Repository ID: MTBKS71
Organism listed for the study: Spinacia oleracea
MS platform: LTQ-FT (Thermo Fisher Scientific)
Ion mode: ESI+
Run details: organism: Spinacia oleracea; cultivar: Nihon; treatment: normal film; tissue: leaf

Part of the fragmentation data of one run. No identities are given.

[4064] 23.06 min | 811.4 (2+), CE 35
666.1 <34%>  679.7 <43%>  680.3 <50%>  681.0 <20%>  723.1 <16%>  736.2 <56%>  737.0 <100%>  787.8 <12%>  788.4 <15%>  1065.4 <11%>  1066.4 <11%>  1164.5 <25%>  1165.4 <23%>  1222.5 <14%>

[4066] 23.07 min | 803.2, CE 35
290.6 <2%>  309.1 <26%>  317.9 <21%>  333.1 <100%>  495.1 <11%>  496.1 <7%>  672.7 <3%>  714.4 <2%>  729.4 <2%>  736.5 <2%>  737.3 <2%>  742.1 <2%>  780.6 <4%>  785.1 <3%>

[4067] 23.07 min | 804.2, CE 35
309.0 <29%>  318.3 <27%>  333.1 <100%>  334.2 <70%>  495.2 <12%>  496.1 <22%>  497.3 <25%>  672.9 <100%>  715.6 <16%>  729.4 <56%>  730.7 <52%>  742.1 <11%>  780.4 <27%>  786.2 <24%>

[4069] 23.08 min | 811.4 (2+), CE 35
666.1 <26%>  680.0 <82%>  681.0 <11%>  722.7 <22%>  727.7 <8%>  736.5 <100%>  737.5 <20%>  788.1 <19%>  793.4 <12%>  1065.4 <11%>  1164.5 <23%>  1165.5 <14%>  1221.5 <10%>  1222.5 <8%>

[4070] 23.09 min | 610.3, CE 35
195.1 <19%>  224.2 <3%>  236.2 <9%>  365.3 <14%>  366.2 <5%>  368.3 <11%>  397.2 <92%>  398.3 <23%>  436.1 <14%>  448.2 <100%>  449.2 <22%>  577.2 <23%>  578.2 <8%>  592.3 <4%>

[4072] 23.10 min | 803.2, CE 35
273.1 <3%>  291.1 <5%>  308.2 <3%>  309.1 <25%>  318.0 <25%>  333.1 <100%>  375.2 <5%>  477.1 <2%>  494.9 <13%>  496.1 <9%>  680.7 <4%>  729.2 <7%>  736.8 <6%>  785.0 <3%>

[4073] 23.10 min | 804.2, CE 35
309.2 <26%>  310.2 <13%>  318.3 <40%>  333.1 <100%>  334.1 <53%>  496.3 <66%>  672.9 <40%>  673.7 <20%>  715.7 <23%>  729.2 <51%>  730.0 <32%>  781.5 <15%>  785.3 <34%>  786.2 <44%>

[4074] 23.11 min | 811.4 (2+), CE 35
666.0 <25%>  680.0 <74%>  680.9 <17%>  722.3 <10%>  723.0 <14%>  736.5 <100%>  737.5 <24%>  788.5 <11%>  793.1 <10%>  1065.4 <10%>  1164.4 <21%>  1165.5 <16%>  1221.5 <12%>  1222.5 <9%>

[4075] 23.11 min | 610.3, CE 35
174.1 <4%>  195.1 <18%>  224.2 <4%>  236.1 <8%>  365.2 <13%>  366.2 <5%>  368.2 <10%>  397.2 <90%>  398.2 <24%>  436.1 <13%>  448.2 <100%>  449.2 <25%>  577.2 <23%>  578.2 <8%>

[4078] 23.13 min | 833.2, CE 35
317.0 <4%>  318.1 <16%>  332.5 <5%>  333.2 <100%>  339.1 <56%>  494.6 <4%>  495.2 <16%>  670.5 <9%>  671.3 <5%>  744.7 <4%>  751.0 <4%>  797.2 <5%>  809.5 <7%>  815.0 <10%>

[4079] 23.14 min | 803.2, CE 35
309.1 <24%>  318.1 <31%>  333.2 <100%>  495.0 <11%>  496.2 <21%>  658.3 <9%>  672.6 <23%>  679.9 <15%>  722.3 <9%>  728.5 <14%>  729.5 <13%>  737.3 <38%>  785.3 <12%>  788.8 <11%>

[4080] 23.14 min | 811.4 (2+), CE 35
665.8 <11%>  666.5 <14%>  680.1 <67%>  680.9 <15%>  723.0 <11%>  736.6 <100%>  737.5 <20%>  788.1 <14%>  1065.4 <9%>  1066.4 <7%>  1164.5 <19%>  1165.5 <16%>  1221.6 <10%>  1222.6 <10%>

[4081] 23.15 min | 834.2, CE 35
250.0 <15%>  333.1 <34%>  375.3 <11%>  688.9 <12%>  695.7 <62%>  696.4 <17%>  703.4 <11%>  752.4 <57%>  759.2 <14%>  793.8 <42%>  794.6 <13%>  801.1 <13%>  802.6 <100%>  809.8 <32%>

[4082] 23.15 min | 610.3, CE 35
174.2 <4%>  195.1 <19%>  236.2 <9%>  365.2 <13%>  366.1 <4%>  368.2 <13%>  397.2 <98%>  398.3 <30%>  436.1 <14%>  437.2 <5%>  448.2 <100%>  449.2 <24%>  577.2 <21%>  578.3 <9%>

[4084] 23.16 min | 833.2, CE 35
317.3 <4%>  318.2 <15%>  321.1 <6%>  333.1 <100%>  339.2 <68%>  375.1 <11%>  495.1 <30%>  669.4 <4%>  670.7 <4%>  701.9 <3%>  702.9 <3%>  759.5 <3%>  814.8 <9%>  815.6 <4%>

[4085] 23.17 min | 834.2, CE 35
317.1 <9%>  318.1 <12%>  333.2 <100%>  334.1 <11%>  339.1 <44%>  375.1 <14%>  477.2 <6%>  495.1 <32%>  671.3 <7%>  695.9 <10%>  752.4 <7%>  803.0 <7%>  811.1 <9%>  815.1 <10%>

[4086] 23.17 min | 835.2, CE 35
333.2 <26%>  682.3 <54%>  696.3 <91%>  738.4 <18%>  744.1 <27%>  752.1 <33%>  753.0 <100%>  760.8 <26%>  781.0 <23%>  794.0 <50%>  802.2 <44%>  803.1 <95%>  807.3 <29%>  817.8 <33%>

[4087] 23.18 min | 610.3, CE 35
174.2 <3%>  195.2 <19%>  236.1 <11%>  365.2 <15%>  366.2 <5%>  368.2 <11%>  397.2 <100%>  398.2 <25%>  436.0 <14%>  448.2 <98%>  449.2 <24%>  577.2 <22%>  578.2 <10%>  592.3 <3%>

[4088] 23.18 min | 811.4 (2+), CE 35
666.1 <25%>  680.0 <75%>  681.1 <14%>  722.3 <11%>  723.1 <16%>  736.6 <100%>  737.4 <22%>  787.9 <9%>  788.6 <11%>  1065.4 <9%>  1164.4 <20%>  1165.4 <16%>  1221.4 <9%>  1222.5 <9%>

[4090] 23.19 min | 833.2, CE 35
318.0 <14%>  321.1 <6%>  333.1 <100%>  339.1 <36%>  347.2 <4%>  355.1 <3%>  375.1 <11%>  429.2 <4%>  458.1 <3%>  477.0 <11%>  495.1 <21%>  671.4 <4%>  765.4 <3%>  815.0 <7%>

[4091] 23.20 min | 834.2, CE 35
317.0 <4%>  318.0 <19%>  321.1 <5%>  332.5 <5%>  333.1 <100%>  339.1 <57%>  375.2 <10%>  477.2 <6%>  495.0 <25%>  501.1 <3%>  671.1 <3%>  793.7 <3%>  802.3 <4%>  814.9 <6%>

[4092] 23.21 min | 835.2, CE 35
333.2 <32%>  550.4 <26%>  682.9 <26%>  691.0 <27%>  696.5 <71%>  752.1 <30%>  752.8 <53%>  753.5 <37%>  755.1 <25%>  793.9 <100%>  794.7 <92%>  802.7 <86%>  803.5 <28%>  817.3 <49%>

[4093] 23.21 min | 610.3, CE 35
174.2 <3%>  195.1 <19%>  236.2 <8%>  365.2 <12%>  366.2 <5%>  368.3 <10%>  397.2 <99%>  398.3 <26%>  436.1 <12%>  448.2 <100%>  449.3 <23%>  577.2 <22%>  578.2 <8%>  592.3 <3%>

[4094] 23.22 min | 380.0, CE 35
310.0 <7%>  311.1 <36%>  312.0 <100%>

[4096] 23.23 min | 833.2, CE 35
317.2 <4%>  318.2 <17%>  321.1 <6%>  333.1 <100%>  339.0 <37%>  375.1 <10%>  477.0 <4%>  495.1 <18%>  653.4 <3%>  670.5 <2%>  671.1 <5%>  795.5 <3%>  801.3 <2%>  815.3 <8%>

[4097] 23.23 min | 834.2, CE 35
318.0 <24%>  333.1 <100%>  339.1 <33%>  340.2 <9%>  375.1 <14%>  495.0 <26%>  681.9 <9%>  752.3 <15%>  764.6 <10%>  793.7 <9%>  802.3 <18%>  803.0 <11%>  810.4 <10%>  816.3 <9%>

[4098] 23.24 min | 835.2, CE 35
318.0 <12%>  673.3 <10%>  681.9 <9%>  696.0 <90%>  730.8 <11%>  743.0 <8%>  750.8 <11%>  753.0 <34%>  791.4 <8%>  793.7 <59%>  794.4 <11%>  795.2 <8%>  802.6 <100%>  803.4 <11%>

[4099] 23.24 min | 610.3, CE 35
195.1 <18%>  224.2 <4%>  236.1 <8%>  365.2 <15%>  366.3 <4%>  368.1 <11%>  397.2 <95%>  398.2 <23%>  434.2 <3%>  436.1 <13%>  448.2 <100%>  449.3 <23%>  577.2 <26%>  578.2 <7%>

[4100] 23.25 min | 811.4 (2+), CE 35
666.1 <19%>  680.0 <62%>  680.8 <11%>  722.3 <8%>  723.0 <11%>  727.7 <7%>  736.6 <100%>  737.4 <16%>  788.1 <13%>  793.5 <10%>  1065.4 <8%>  1164.5 <20%>  1165.5 <12%>  1221.5 <12%>

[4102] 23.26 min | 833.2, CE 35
317.1 <4%>  318.1 <20%>  321.3 <8%>  333.1 <100%>  339.0 <50%>  375.2 <3%>  495.1 <27%>  501.0 <3%>  583.1 <3%>  671.1 <4%>  801.1 <3%>  810.4 <3%>  814.6 <5%>  815.2 <6%>

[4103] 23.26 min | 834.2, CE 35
317.5 <28%>  333.2 <88%>  338.9 <96%>  682.1 <35%>  687.1 <30%>  696.0 <100%>  726.9 <58%>  738.4 <40%>  752.3 <69%>  793.2 <39%>  793.9 <80%>  794.5 <32%>  802.3 <55%>  803.0 <80%>

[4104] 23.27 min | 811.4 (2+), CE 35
665.8 <18%>  666.5 <18%>  679.8 <57%>  680.5 <62%>  723.1 <23%>  736.3 <69%>  737.1 <100%>  788.1 <28%>  793.1 <12%>  1065.4 <12%>  1164.4 <34%>  1165.5 <23%>  1221.5 <14%>  1222.5 <13%>

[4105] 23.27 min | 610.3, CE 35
174.1 <4%>  195.1 <17%>  224.2 <3%>  236.2 <9%>  365.2 <14%>  366.2 <5%>  368.1 <11%>  397.2 <96%>  398.3 <20%>  436.1 <12%>  448.2 <100%>  449.2 <23%>  577.2 <22%>  578.3 <8%>

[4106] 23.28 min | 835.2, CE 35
656.3 <17%>  681.9 <19%>  695.6 <31%>  696.7 <18%>  736.1 <11%>  744.7 <11%>  746.5 <17%>  749.0 <10%>  752.6 <58%>  793.3 <18%>  794.1 <12%>  802.6 <100%>  803.4 <12%>  817.1 <19%>

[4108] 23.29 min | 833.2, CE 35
317.6 <5%>  318.3 <10%>  333.1 <100%>  339.1 <30%>  375.0 <8%>  494.4 <5%>  508.1 <4%>  524.1 <5%>  670.8 <5%>  702.8 <7%>  754.8 <4%>  801.4 <4%>  809.4 <5%>  815.2 <7%>

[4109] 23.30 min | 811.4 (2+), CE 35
666.1 <22%>  680.1 <69%>  681.0 <11%>  722.3 <9%>  723.0 <14%>  736.6 <100%>  737.4 <16%>  787.8 <9%>  788.5 <10%>  1065.4 <9%>  1164.5 <17%>  1165.5 <15%>  1221.5 <10%>  1222.5 <9%>

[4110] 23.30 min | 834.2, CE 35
318.2 <29%>  333.2 <100%>  334.2 <68%>  339.0 <35%>  657.0 <28%>  681.9 <66%>  695.8 <63%>  702.8 <51%>  752.3 <33%>  769.7 <38%>  788.6 <35%>  801.1 <23%>  803.0 <31%>  816.4 <23%>

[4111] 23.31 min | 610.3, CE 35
195.2 <18%>  224.2 <4%>  236.2 <10%>  365.2 <15%>  366.2 <5%>  368.2 <10%>  397.2 <93%>  398.2 <24%>  434.2 <3%>  436.0 <14%>  448.2 <100%>  449.2 <20%>  577.2 <24%>  578.2 <9%>

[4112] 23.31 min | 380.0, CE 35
310.0 <10%>  311.0 <31%>  311.9 <100%>

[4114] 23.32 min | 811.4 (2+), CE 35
666.1 <24%>  680.0 <64%>  681.0 <16%>  722.4 <7%>  723.0 <14%>  736.5 <100%>  737.4 <16%>  788.0 <15%>  793.2 <7%>  1065.4 <9%>  1164.4 <21%>  1165.4 <14%>  1221.5 <12%>  1222.6 <7%>

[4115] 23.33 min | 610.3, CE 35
195.1 <18%>  224.3 <3%>  236.1 <9%>  365.2 <14%>  366.3 <4%>  368.1 <9%>  397.2 <95%>  398.3 <22%>  434.3 <3%>  436.1 <15%>  448.2 <100%>  449.3 <19%>  577.2 <23%>  578.3 <11%>

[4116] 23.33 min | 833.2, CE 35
316.9 <11%>  317.8 <9%>  332.3 <20%>  333.2 <100%>  339.1 <44%>  355.1 <16%>  647.4 <8%>  670.5 <10%>  705.5 <8%>  712.9 <24%>  719.8 <9%>  797.2 <12%>  801.2 <8%>  814.3 <16%>

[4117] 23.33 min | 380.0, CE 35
310.0 <9%>  311.2 <49%>  312.0 <100%>

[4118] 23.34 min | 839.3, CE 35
474.5 <17%>  484.6 <12%>  613.4 <10%>  627.1 <34%>  641.4 <8%>  659.0 <98%>  677.3 <28%>  764.9 <10%>  789.0 <22%>  800.0 <10%>  803.7 <14%>  807.2 <28%>  820.5 <14%>  821.2 <100%>

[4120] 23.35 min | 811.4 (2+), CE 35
665.7 <14%>  666.4 <19%>  680.1 <87%>  680.9 <23%>  722.4 <11%>  723.1 <16%>  736.3 <49%>  736.9 <100%>  788.2 <18%>  1065.4 <12%>  1164.5 <24%>  1165.4 <29%>  1221.5 <12%>  1222.5 <15%>

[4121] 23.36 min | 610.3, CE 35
195.2 <17%>  236.1 <10%>  348.3 <3%>  365.2 <13%>  366.3 <5%>  368.2 <10%>  397.2 <96%>  398.2 <24%>  434.3 <4%>  436.1 <15%>  448.2 <100%>  449.2 <24%>  577.2 <23%>  578.3 <10%>

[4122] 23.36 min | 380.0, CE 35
310.1 <12%>  311.2 <40%>  312.0 <100%>

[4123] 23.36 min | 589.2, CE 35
279.0 <15%>  291.1 <12%>  311.2 <100%>  321.1 <17%>  323.2 <80%>  365.2 <13%>  377.2 <33%>  401.2 <25%>  419.3 <48%>  427.2 <12%>  523.1 <31%>  541.1 <18%>  559.0 <94%>  571.2 <44%>

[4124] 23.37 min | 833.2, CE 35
318.3 <26%>  333.1 <100%>  339.1 <32%>  355.0 <35%>  356.1 <23%>  508.1 <22%>  653.0 <23%>  656.4 <30%>  676.9 <23%>  699.0 <28%>  727.3 <23%>  732.8 <27%>  759.0 <29%>  810.6 <30%>

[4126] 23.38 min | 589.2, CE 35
201.1 <16%>  229.1 <14%>  311.1 <38%>  323.2 <52%>  335.2 <18%>  341.1 <31%>  347.2 <32%>  364.8 <20%>  373.2 <16%>  401.2 <32%>  442.5 <15%>  505.1 <18%>  541.1 <26%>  559.0 <100%>

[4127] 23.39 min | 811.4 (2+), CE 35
665.8 <13%>  666.5 <16%>  679.7 <46%>  680.5 <69%>  722.6 <27%>  736.2 <65%>  736.9 <100%>  788.1 <21%>  793.2 <10%>  1065.4 <13%>  1164.5 <30%>  1165.5 <18%>  1221.4 <13%>  1222.4 <11%>

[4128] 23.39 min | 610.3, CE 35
174.2 <3%>  195.1 <19%>  236.2 <10%>  365.2 <15%>  366.1 <5%>  368.2 <11%>  397.2 <93%>  398.2 <21%>  434.3 <4%>  436.1 <13%>  448.1 <100%>  449.2 <22%>  577.3 <24%>  578.3 <8%>

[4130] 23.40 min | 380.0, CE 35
310.0 <8%>  311.0 <27%>  312.0 <100%>

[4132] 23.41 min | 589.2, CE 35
291.1 <9%>  303.2 <11%>  311.1 <48%>  323.1 <58%>  335.2 <15%>  341.1 <11%>  365.0 <10%>  377.2 <8%>  401.1 <15%>  505.1 <25%>  523.0 <23%>  541.1 <34%>  559.1 <100%>  571.3 <7%>

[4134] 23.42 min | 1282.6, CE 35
826.1 <100%>

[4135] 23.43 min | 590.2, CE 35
203.2 <24%>  316.0 <22%>  324.2 <94%>  342.3 <20%>  420.1 <24%>  488.4 <24%>  506.0 <40%>  539.9 <23%>  541.7 <58%>  559.9 <100%>  570.9 <40%>  572.0 <54%>  573.5 <48%>  576.4 <22%>

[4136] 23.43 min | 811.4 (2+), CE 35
665.8 <11%>  666.5 <17%>  680.1 <66%>  680.9 <14%>  722.6 <18%>  736.6 <100%>  737.5 <19%>  788.1 <14%>  1065.4 <8%>  1066.5 <8%>  1164.4 <18%>  1165.4 <15%>  1221.5 <9%>  1222.5 <11%>

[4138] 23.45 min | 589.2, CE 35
201.5 <21%>  253.1 <16%>  296.9 <17%>  311.1 <58%>  323.1 <100%>  335.1 <16%>  353.1 <18%>  377.2 <17%>  417.1 <23%>  449.0 <25%>  505.0 <16%>  523.1 <40%>  541.3 <56%>  558.9 <42%>

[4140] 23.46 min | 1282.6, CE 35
770.4 <24%>  1196.3 <100%>

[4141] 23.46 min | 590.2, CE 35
280.3 <18%>  311.4 <14%>  323.0 <44%>  324.1 <86%>  336.2 <35%>  402.0 <14%>  502.3 <13%>  506.1 <18%>  512.3 <15%>  542.3 <22%>  546.2 <19%>  559.1 <43%>  560.1 <100%>  576.4 <17%>
